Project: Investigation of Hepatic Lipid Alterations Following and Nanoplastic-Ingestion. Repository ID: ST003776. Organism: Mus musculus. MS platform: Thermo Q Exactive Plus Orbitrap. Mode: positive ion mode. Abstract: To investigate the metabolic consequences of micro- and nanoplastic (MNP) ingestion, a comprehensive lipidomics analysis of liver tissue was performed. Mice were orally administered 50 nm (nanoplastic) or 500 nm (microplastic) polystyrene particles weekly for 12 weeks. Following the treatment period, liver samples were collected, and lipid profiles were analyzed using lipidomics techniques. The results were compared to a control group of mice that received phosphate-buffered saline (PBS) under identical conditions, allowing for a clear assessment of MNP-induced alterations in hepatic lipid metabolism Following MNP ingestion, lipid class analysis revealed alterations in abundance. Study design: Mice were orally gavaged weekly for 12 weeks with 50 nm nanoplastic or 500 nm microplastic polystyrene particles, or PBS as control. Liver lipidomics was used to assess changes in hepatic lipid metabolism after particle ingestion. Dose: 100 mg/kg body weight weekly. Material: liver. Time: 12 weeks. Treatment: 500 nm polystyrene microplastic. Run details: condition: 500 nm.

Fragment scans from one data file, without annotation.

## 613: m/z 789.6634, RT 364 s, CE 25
{"mz_values": [60.0816,86.0970,87.1003,125.0000,184.0733,185.0766,186.0772,648.5057,789.6707],
 "intensity_values": [239,1015,164,506,10000,1703,394,193,591]}

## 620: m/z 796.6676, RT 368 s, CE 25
{"mz_values": [60.0816,86.0970,95.0860,124.9999,143.0161,162.9556,184.0733,197.0808,655.5655,737.4510],
 "intensity_values": [250,1461,313,475,255,715,10000,422,754,328]}

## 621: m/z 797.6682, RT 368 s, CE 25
{"mz_values": [60.0816,81.0706,86.0970,95.0861,125.0000,162.9557,184.0734,185.0767,656.5693,738.4545],
 "intensity_values": [244,268,1449,320,468,705,10000,1068,779,332]}

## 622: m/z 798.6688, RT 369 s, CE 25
{"mz_values": [86.0970,125.0000,143.0162,162.9556,184.0733,185.0766,264.2684,284.2947,515.4127,739.4672],
 "intensity_values": [1638,519,499,1060,10000,543,305,6333,423,391]}

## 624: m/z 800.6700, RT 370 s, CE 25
{"mz_values": [59.0613,86.0970,125.0000,184.0734,185.0766,284.2945,285.2979,286.3102,525.4844,800.6724],
 "intensity_values": [325,1068,417,10000,349,511,331,1608,298,576]}

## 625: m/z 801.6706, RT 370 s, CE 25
{"mz_values": [59.0613,60.0816,86.0970,104.1074,125.0000,184.0734,185.0767,219.1743,286.3102,287.3137],
 "intensity_values": [175,212,924,117,440,10000,246,1405,313,170]}

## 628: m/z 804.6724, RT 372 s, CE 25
{"mz_values": [60.0816,86.0970,89.0603,104.1074,105.0703,125.0000,146.9817,184.0733,621.4851,745.4775],
 "intensity_values": [267,1450,166,116,181,556,483,10000,681,181]}

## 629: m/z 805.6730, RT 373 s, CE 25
{"mz_values": [60.0816,86.0970,89.0603,125.0000,146.9818,184.0734,185.0766,291.0549,622.4885,746.4812],
 "intensity_values": [239,1414,181,553,454,10000,1126,149,625,201]}

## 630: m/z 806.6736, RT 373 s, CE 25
{"mz_values": [60.0816,86.0970,104.1073,124.9999,184.0732],
 "intensity_values": [278,1199,105,542,10000]}

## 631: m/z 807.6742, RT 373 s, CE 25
{"mz_values": [60.0816,86.0970,87.1003,104.1073,124.9999,184.0732,185.0765],
 "intensity_values": [296,1181,116,102,591,10000,1168]}

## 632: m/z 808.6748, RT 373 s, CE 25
{"mz_values": [60.0816,86.0970,104.1073,124.9999,184.0732,185.0764,186.0771],
 "intensity_values": [279,1166,103,572,10000,440,138]}

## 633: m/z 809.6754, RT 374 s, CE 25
{"mz_values": [60.0816,86.0970,87.1003,104.1073,124.9999,184.0732,185.0764,186.0771],
 "intensity_values": [283,1187,157,106,598,10000,1338,150]}

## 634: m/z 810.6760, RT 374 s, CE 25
{"mz_values": [60.0816,86.0969,124.9999,184.0731,185.0764],
 "intensity_values": [265,1134,518,10000,159]}

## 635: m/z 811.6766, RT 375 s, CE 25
{"mz_values": [60.0816,86.0969,87.1003,104.1073,124.9999,184.0731,185.0764],
 "intensity_values": [305,1191,141,107,605,10000,1195]}

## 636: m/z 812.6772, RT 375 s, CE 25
{"mz_values": [60.0816,81.0704,86.0970,124.9999,184.0732,185.0764,186.0771,197.0806,341.3046,627.5337],
 "intensity_values": [257,155,1091,526,10000,797,261,427,185,479]}

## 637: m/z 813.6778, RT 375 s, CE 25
{"mz_values": [60.0816,86.0970,104.1073,124.9999,184.0732,185.0765,186.0772,197.0807,628.5374,813.6810],
 "intensity_values": [256,1072,115,526,10000,739,164,291,288,1760]}

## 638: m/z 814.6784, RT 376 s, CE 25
{"mz_values": [60.0815,86.0970,104.1074,124.9999,184.0733,185.0766,186.0780,197.0807,300.2913,629.5529],
 "intensity_values": [239,1028,113,489,10000,1034,196,130,119,161]}

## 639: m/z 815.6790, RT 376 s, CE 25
{"mz_values": [60.0816,86.0970,104.1074,125.0000,184.0733,185.0766,186.0772,537.3946],
 "intensity_values": [215,954,141,499,10000,562,161,162]}

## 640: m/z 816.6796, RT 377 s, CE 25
{"mz_values": [60.0816,86.0970,104.1074,125.0000,184.0733,185.0766,186.0772,538.3978,675.5342,758.5685],
 "intensity_values": [233,959,120,490,10000,1154,179,120,134,133]}

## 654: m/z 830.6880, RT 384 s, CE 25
{"mz_values": [60.0816,86.0970,125.0000,146.9818,184.0733,647.5004],
 "intensity_values": [243,1189,533,113,10000,148]}

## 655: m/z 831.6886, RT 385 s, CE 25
{"mz_values": [60.0816,86.0970,87.1003,104.1074,125.0000,146.9817,184.0733,185.0766,553.3685,648.5040],
 "intensity_values": [270,1166,132,109,546,114,10000,1124,267,181]}

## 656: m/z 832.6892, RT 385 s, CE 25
{"mz_values": [60.0816,86.0970,104.1073,124.9999,184.0732],
 "intensity_values": [283,1259,119,575,10000]}

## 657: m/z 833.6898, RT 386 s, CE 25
{"mz_values": [60.0816,86.0970,87.1003,104.1074,125.0000,184.0733,185.0766],
 "intensity_values": [303,1212,151,101,608,10000,1148]}

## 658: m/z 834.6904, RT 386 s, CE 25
{"mz_values": [60.0816,86.0969,104.1073,124.9999,184.0731,185.0764],
 "intensity_values": [261,1231,111,586,10000,185]}

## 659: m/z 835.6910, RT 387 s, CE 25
{"mz_values": [60.0816,86.0970,87.1003,104.1073,124.9999,184.0732,185.0765],
 "intensity_values": [279,1147,131,105,588,10000,1195]}

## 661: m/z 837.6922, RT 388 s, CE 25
{"mz_values": [60.0816,81.0705,86.0970,95.0860,125.0000,174.1853,184.0733,185.0766,186.0773,652.5376],
 "intensity_values": [245,231,1132,224,526,540,10000,1389,281,1263]}

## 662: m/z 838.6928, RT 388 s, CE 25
{"mz_values": [60.0816,86.0970,95.0860,125.0000,184.0733,185.0766,186.0773,339.2892,453.1672,653.5460],
 "intensity_values": [251,1140,196,478,10000,640,244,250,237,673]}

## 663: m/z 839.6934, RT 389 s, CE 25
{"mz_values": [81.0705,86.0971,95.0860,125.0000,184.0734,185.0767,425.1359,453.1672,579.5348,654.5531],
 "intensity_values": [326,1059,362,422,10000,1246,1146,5078,953,643]}

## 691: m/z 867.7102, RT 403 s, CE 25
{"mz_values": [95.0856,184.0733,350.1386,396.1441,414.1545,453.1671,470.2169,537.3947,601.5196,776.4937],
 "intensity_values": [197,743,203,205,404,10000,172,186,351,886]}

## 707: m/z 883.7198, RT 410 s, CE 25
{"mz_values": [67.0550,69.0706,81.0705,83.0862,95.0860,109.1015,184.0733,221.1106,600.5062,883.7141],
 "intensity_values": [209,144,320,149,311,178,204,10000,153,138]}

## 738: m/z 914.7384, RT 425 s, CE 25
{"mz_values": [295.0964,341.1019,387.1072,397.1644,443.1700,451.1235,499.2325,517.2432,573.3056,823.5195],
 "intensity_values": [1166,1360,2024,1235,1874,1685,1520,1190,1309,10000]}

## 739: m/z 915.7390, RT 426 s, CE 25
{"mz_values": [341.1019,387.1074,443.1700,444.1730,451.1234,500.2360,824.5231,842.5337,870.0729,898.5961],
 "intensity_values": [1185,1360,1099,938,1207,940,10000,931,1234,941]}

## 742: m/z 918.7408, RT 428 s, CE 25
{"mz_values": [67.0550,81.0705,95.0860,105.0702,256.2631,387.1798,573.4872,918.7531],
 "intensity_values": [123,163,131,222,10000,170,169,649]}

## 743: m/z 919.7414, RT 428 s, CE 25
{"mz_values": [67.0550,81.0705,88.0762,95.0860,105.0703,119.0494,256.2632,257.2665,387.1801,574.4910],
 "intensity_values": [133,171,109,162,268,125,10000,3665,123,128]}

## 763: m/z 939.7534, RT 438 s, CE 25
{"mz_values": [67.0550,81.0705,83.0862,95.0861,109.1016,184.0734,277.1046,425.1359,553.3690,603.5346],
 "intensity_values": [188,252,167,326,188,174,649,10000,979,331]}

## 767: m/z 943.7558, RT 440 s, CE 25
{"mz_values": [67.0547,81.0702,89.0599,93.0701,95.0857,109.1012,184.0735,429.2399,553.3688,943.7583],
 "intensity_values": [388,666,322,296,500,480,338,781,10000,1798]}

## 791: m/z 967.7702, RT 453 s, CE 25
{"mz_values": [453.1672],
 "intensity_values": [10000]}

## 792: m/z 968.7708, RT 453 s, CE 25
{"mz_values": [67.0550,81.0705,91.0548,93.0704,95.0860,109.1015,453.1671,454.1704,623.5031,968.7677],
 "intensity_values": [168,215,170,147,240,160,10000,7686,287,1338]}

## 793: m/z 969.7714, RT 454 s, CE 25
{"mz_values": [67.0550,81.0705,91.0548,95.0860,109.1015,453.1672,454.1706,455.1660,624.5067,969.7726],
 "intensity_values": [372,479,352,452,288,10000,8057,5181,290,2125]}

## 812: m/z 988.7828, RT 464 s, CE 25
{"mz_values": [81.0706,95.0861,109.1016,130.1592,184.0734,186.2216,326.3780,689.6443,943.5748],
 "intensity_values": [181,190,154,109,188,150,10000,117,106]}

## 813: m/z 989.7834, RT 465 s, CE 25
{"mz_values": [81.0706,95.0861,109.1016,121.1015,184.0734,186.2216,221.1107,326.3780,327.3815,944.0797],
 "intensity_values": [273,367,273,179,460,191,1390,10000,5210,206]}

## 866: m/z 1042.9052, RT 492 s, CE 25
{"mz_values": [349.1069,367.1175,395.1125,413.1229,441.1180,459.1284,505.1339,515.1913,571.2538,951.6033],
 "intensity_values": [1385,1405,2030,1423,1731,2328,1877,1783,1801,10000]}

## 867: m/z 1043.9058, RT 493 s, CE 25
{"mz_values": [395.1125,459.1284,460.1318,505.1338,572.2571,822.4715,924.6128,952.6069,970.6180,998.1569],
 "intensity_values": [1197,1263,1034,1126,1146,1069,1061,10000,1216,1422]}

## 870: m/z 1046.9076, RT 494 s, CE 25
{"mz_values": [73.0291,89.0061,115.0214,143.0161,161.0266,179.0372,329.2141,347.2248,515.4127,532.4391],
 "intensity_values": [258,1835,1644,10000,823,128,2939,157,7388,4136]}

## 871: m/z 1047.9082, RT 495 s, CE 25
{"mz_values": [89.0059,115.0212,143.0158,144.0189,329.2134,330.2167,515.4116,516.4148,532.4379,533.4410],
 "intensity_values": [2253,1925,10000,1059,2023,843,3535,3442,1868,1866]}

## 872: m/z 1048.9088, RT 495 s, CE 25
{"mz_values": [89.0060,115.0214,143.0160,144.0192,145.0117,329.2139,515.4125,516.4156,532.4387,533.4420],
 "intensity_values": [2018,1731,10000,1648,1925,1968,3418,3638,1802,1984]}

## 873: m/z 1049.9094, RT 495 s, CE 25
{"mz_values": [89.0061,115.0215,143.0161,144.0194,145.0119,329.2142,515.4127,516.4161,517.4189,533.4426],
 "intensity_values": [2166,1740,10000,2209,3921,1780,2495,3855,1595,2177]}

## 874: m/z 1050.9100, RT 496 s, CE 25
{"mz_values": [89.0061,115.0215,143.0162,144.0195,145.0120,515.4129,516.4163,517.4194,518.4127,533.4428],
 "intensity_values": [2195,1863,10000,2751,6592,1934,3640,2261,1681,2028]}

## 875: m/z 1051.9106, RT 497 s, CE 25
{"mz_values": [143.0161,145.0119,537.3945],
 "intensity_values": [157,157,10000]}

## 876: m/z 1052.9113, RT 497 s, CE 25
{"mz_values": [537.3948,538.3980],
 "intensity_values": [10000,9985]}

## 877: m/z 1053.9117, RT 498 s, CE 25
{"mz_values": [91.0580,167.0555,184.0734,239.0948,299.0616,355.0699,359.0284,537.3948,538.3981,539.4003],
 "intensity_values": [282,172,359,273,325,171,181,9580,10000,3711]}

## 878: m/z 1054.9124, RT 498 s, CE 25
{"mz_values": [91.0580,167.0555,239.0948,299.0615,355.0697,359.0283,537.3949,538.3982,539.4014,540.3949],
 "intensity_values": [1081,698,835,1285,737,799,6772,10000,4138,3481]}

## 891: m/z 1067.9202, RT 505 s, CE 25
{"mz_values": [553.3685],
 "intensity_values": [10000]}

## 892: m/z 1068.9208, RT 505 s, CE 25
{"mz_values": [105.0703,186.2216,553.3687,554.3718],
 "intensity_values": [149,113,10000,9946]}

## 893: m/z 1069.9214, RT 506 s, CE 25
{"mz_values": [89.0603,105.0703,184.0734,186.2216,553.3688,554.3720,555.3669,561.0352,1001.7082,1053.0367],
 "intensity_values": [157,174,198,211,8740,9048,10000,226,140,380]}

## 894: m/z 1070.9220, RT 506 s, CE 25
{"mz_values": [186.2217,214.2529,439.2033,495.2655,553.3690,554.3722,555.3658,556.3691,607.3911,663.4536],
 "intensity_values": [899,541,507,773,6118,9453,9746,10000,679,1927]}

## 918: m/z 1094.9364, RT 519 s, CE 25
{"mz_values": [107.0859,119.0858,135.0805,143.0162,238.0993,281.1382,326.3780,415.2113,432.2380,663.4536],
 "intensity_values": [597,10000,2961,668,583,637,2008,6357,5190,751]}

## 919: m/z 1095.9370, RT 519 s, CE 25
{"mz_values": [107.0859,119.0858,120.0891,135.0805,326.3780,327.3814,415.2115,416.2148,432.2382,433.2415],
 "intensity_values": [818,10000,1715,3274,1521,915,4531,2474,3838,2498]}

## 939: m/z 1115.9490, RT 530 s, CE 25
{"mz_values": [81.0706,95.0861,184.0733,230.2478,256.2633,257.2666,258.2791,259.2822,284.2946,453.1672],
 "intensity_values": [428,392,617,1217,3879,1081,1064,375,598,10000]}

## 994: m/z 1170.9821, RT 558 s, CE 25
{"mz_values": [184.0734,421.1281,449.1230,513.1392,569.2019,625.2642,949.5517,1079.6873,1125.2375,1125.7390],
 "intensity_values": [3835,1727,1648,1750,2328,2003,1831,10000,2187,1989]}

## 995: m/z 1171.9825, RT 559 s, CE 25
{"mz_values": [184.0734,312.3260,421.1280,569.2019,950.5545,1052.6985,1061.1711,1075.2070,1080.6908,1126.2408],
 "intensity_values": [4107,1178,1488,1483,1462,1472,1661,1228,10000,2978]}

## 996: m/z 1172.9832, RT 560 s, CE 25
{"mz_values": [86.0971,95.0861,105.0703,125.0000,143.0162,184.0734,758.5692,786.6001,951.5574,1081.6936],
 "intensity_values": [709,215,218,436,200,10000,5933,269,192,965]}

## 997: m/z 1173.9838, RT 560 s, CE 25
{"mz_values": [86.0971,105.0703,125.0000,143.0162,184.0734,185.0767,553.3689,758.5693,759.5726,1082.6965],
 "intensity_values": [953,196,457,203,10000,795,405,2605,4412,360]}

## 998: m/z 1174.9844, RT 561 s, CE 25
{"mz_values": [86.0970,95.0861,125.0000,143.0163,184.0734,185.0767,758.5692,759.5727,760.5842,1064.6823],
 "intensity_values": [804,181,412,239,10000,406,343,851,4355,153]}

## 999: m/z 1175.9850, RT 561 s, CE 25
{"mz_values": [86.0970,95.0861,125.0000,143.0162,184.0734,185.0767,759.5727,760.5843,761.5882,1119.6801],
 "intensity_values": [781,319,458,339,10000,921,253,2117,3501,242]}

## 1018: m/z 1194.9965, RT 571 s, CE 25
{"mz_values": [219.1742,383.1402,439.2029,495.2656,551.3281,563.2272,607.3904,663.4529,675.3520,680.4794],
 "intensity_values": [694,714,2566,5029,2377,864,3801,10000,426,1401]}

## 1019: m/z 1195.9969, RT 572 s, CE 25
{"mz_values": [439.2030,440.2065,495.2657,496.2690,551.3283,552.3317,607.3907,608.3940,663.4531,664.4564],
 "intensity_values": [2996,1658,5186,3538,2228,1934,3230,3352,7290,10000]}

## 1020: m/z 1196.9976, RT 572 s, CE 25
{"mz_values": [184.0733,439.2032,495.2657,496.2691,607.3909,608.3943,663.4534,664.4567,665.4600,782.5690],
 "intensity_values": [7427,3108,4915,4893,2920,3772,6738,10000,7437,4929]}

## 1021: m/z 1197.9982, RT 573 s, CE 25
{"mz_values": [184.0734,495.2659,496.2692,608.3946,663.4537,664.4571,665.4602,666.4633,782.5693,783.5728],
 "intensity_values": [10000,2500,2949,2131,2822,5479,3979,1985,2310,3818]}

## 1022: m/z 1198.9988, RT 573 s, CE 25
{"mz_values": [86.0971,125.0001,184.0735,496.2694,608.3951,664.4572,665.4606,666.4636,783.5728,784.5843],
 "intensity_values": [974,537,10000,845,583,1227,1199,681,970,3894]}

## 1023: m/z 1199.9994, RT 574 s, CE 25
{"mz_values": [86.0971,125.0001,184.0734,185.0768,537.3950,685.4355,784.5840,785.5884,1095.7136],
 "intensity_values": [164,113,1803,198,10000,2756,375,616,126]}

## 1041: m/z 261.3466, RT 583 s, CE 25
{"mz_values": [57.0707,149.0233,201.1273],
 "intensity_values": [7271,5680,10000]}

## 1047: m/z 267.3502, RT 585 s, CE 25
{"mz_values": [57.0708,69.0343,98.9846,113.0600,116.9950,119.0494,121.0650,137.0597,155.0467,211.1092],
 "intensity_values": [335,197,10000,209,487,3103,337,136,995,305]}

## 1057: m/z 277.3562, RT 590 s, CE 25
{"mz_values": [57.0708,157.0496,159.1169,161.0961,165.0547,175.1119,179.1067,203.1066,221.1172,235.1692],
 "intensity_values": [2992,974,893,2212,1264,905,993,1702,10000,3375]}

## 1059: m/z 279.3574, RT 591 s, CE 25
{"mz_values": [57.0708,71.0863,119.0494,149.0234,167.0339,205.0859,223.0965],
 "intensity_values": [1487,109,199,10000,359,410,119]}

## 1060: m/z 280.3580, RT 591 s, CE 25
{"mz_values": [57.0708,58.0741,101.0602,149.0234,150.0267,163.1118,167.0339,168.0372,206.0893,263.2369],
 "intensity_values": [1813,625,367,10000,9980,404,431,393,633,299]}

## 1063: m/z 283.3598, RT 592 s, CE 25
{"mz_values": [57.0707,69.0706,87.0446,89.0603,107.0706,133.0860,151.0965,177.1121,195.1227,239.1487],
 "intensity_values": [168,137,195,10000,370,6235,177,1952,347,404]}

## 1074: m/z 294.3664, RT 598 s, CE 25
{"mz_values": [57.0708,157.0496,161.0961,165.0547,175.1118,179.1067,203.1066,221.1172,238.1436,277.1798],
 "intensity_values": [1654,123,2661,810,426,310,3328,10000,181,1622]}

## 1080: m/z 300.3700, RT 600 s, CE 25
{"mz_values": [87.0447,89.0603,107.0707,133.0860,177.1122,195.1228,221.1384,239.1489,282.2791,283.1752],
 "intensity_values": [124,6196,161,4104,1536,320,106,261,349,10000]}

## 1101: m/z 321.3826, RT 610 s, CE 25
{"mz_values": [321.1308,321.2060,321.2408,321.3148],
 "intensity_values": [10000,61,94,170]}

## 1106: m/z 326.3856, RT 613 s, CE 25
{"mz_values": [57.0707,89.0603,133.0860,186.2215],
 "intensity_values": [2324,2998,2554,10000]}

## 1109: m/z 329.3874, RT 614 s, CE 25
{"mz_values": [55.0187,57.0708,71.0863,73.0291,85.1018,89.0061,98.9846,115.0215,143.0161,161.0266],
 "intensity_values": [6748,296,246,387,146,2483,199,2454,10000,529]}

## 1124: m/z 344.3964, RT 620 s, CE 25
{"mz_values": [87.0447,89.0603,107.0706,133.0860,145.1012,177.1121,221.1382,239.1487,283.1749,327.2011],
 "intensity_values": [244,6704,109,4958,170,1538,271,300,262,10000]}

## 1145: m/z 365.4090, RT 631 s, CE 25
{"mz_values": [59.0612],
 "intensity_values": [10000]}

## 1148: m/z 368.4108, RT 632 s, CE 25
{"mz_values": [57.0708,59.0613,60.0817,71.0863,89.0603,101.0602,130.1591,133.0860,157.1224,186.2216],
 "intensity_values": [4422,7167,10000,3559,7584,4992,6156,4490,4607,3280]}

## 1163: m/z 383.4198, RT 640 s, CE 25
{"mz_values": [57.0710,59.0615,109.1020,181.0495,233.0362,253.0706,323.2253,327.0780,341.2363,359.2469],
 "intensity_values": [1184,1522,384,366,374,620,390,10000,2047,700]}

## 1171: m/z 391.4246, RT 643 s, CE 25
{"mz_values": [57.0708,71.0863,113.1328,149.0234,167.0339,279.1590,355.2629],
 "intensity_values": [1227,2023,412,10000,2208,554,105]}

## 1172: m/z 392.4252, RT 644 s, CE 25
{"mz_values": [57.0708,71.0863,72.0897,149.0234,150.0267,157.1224,167.0339,168.0373,280.1624,357.0662],
 "intensity_values": [1371,2357,570,10000,4775,480,2217,1034,510,316]}

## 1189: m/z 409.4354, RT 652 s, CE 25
{"mz_values": [59.0612],
 "intensity_values": [10000]}

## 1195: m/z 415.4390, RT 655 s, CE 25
{"mz_values": [59.0612,69.0343,89.0603,107.0859,119.0857,133.0648,133.0860,135.0805],
 "intensity_values": [125,104,180,172,10000,140,112,640]}

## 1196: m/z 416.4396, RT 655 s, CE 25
{"mz_values": [59.0612,89.0603,107.0859,119.0858,120.0891,133.0648,133.0859,135.0805,136.0838,319.2839],
 "intensity_values": [189,353,180,10000,5815,138,193,515,337,216]}

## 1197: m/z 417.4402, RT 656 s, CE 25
{"mz_values": [59.0613,89.0603,116.0532,119.0858,120.0891,121.0925,135.0805,136.0839,320.2875,361.1925],
 "intensity_values": [1707,454,405,10000,6333,1515,625,392,287,680]}

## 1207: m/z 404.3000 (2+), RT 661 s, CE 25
{"mz_values": [69.0343,105.0703,119.0493,121.0650,129.0547,147.0651,267.1225,331.1302,387.1798,387.1924],
 "intensity_values": [793,10000,2341,3738,650,745,2639,904,4568,1405]}

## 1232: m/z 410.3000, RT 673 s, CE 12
{"mz_values": [357.2786,369.1695,387.1802,387.1908,393.2397,393.3206,404.2068],
 "intensity_values": [198,421,10000,1974,126,101,162]}

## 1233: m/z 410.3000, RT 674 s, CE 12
{"mz_values": [357.2786,369.1695,387.1802,387.1912,393.2398,393.3206,404.2067,405.1520],
 "intensity_values": [184,424,10000,1904,134,101,185,111]}

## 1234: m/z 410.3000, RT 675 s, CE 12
{"mz_values": [357.2786,369.1696,387.1805,387.1912,393.2397,404.2068],
 "intensity_values": [217,430,10000,2135,143,158]}

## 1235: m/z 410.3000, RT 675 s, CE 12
{"mz_values": [357.2785,369.1695,387.1802,387.1909,393.2397,404.2067],
 "intensity_values": [192,347,10000,1910,148,148]}

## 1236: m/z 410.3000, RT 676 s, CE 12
{"mz_values": [357.2785,369.1695,387.1802,387.1908,393.2397,393.3206,404.2063,405.1518],
 "intensity_values": [204,406,10000,2013,145,117,146,142]}

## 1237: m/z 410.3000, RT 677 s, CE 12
{"mz_values": [357.2785,369.1696,387.1802,387.1909,393.2394,393.3207,404.2062,405.1519],
 "intensity_values": [190,429,10000,2084,169,109,161,111]}

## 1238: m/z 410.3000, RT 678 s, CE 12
{"mz_values": [357.2786,369.1695,387.1802,387.1913,393.2397,404.2066],
 "intensity_values": [200,424,10000,2032,181,163]}
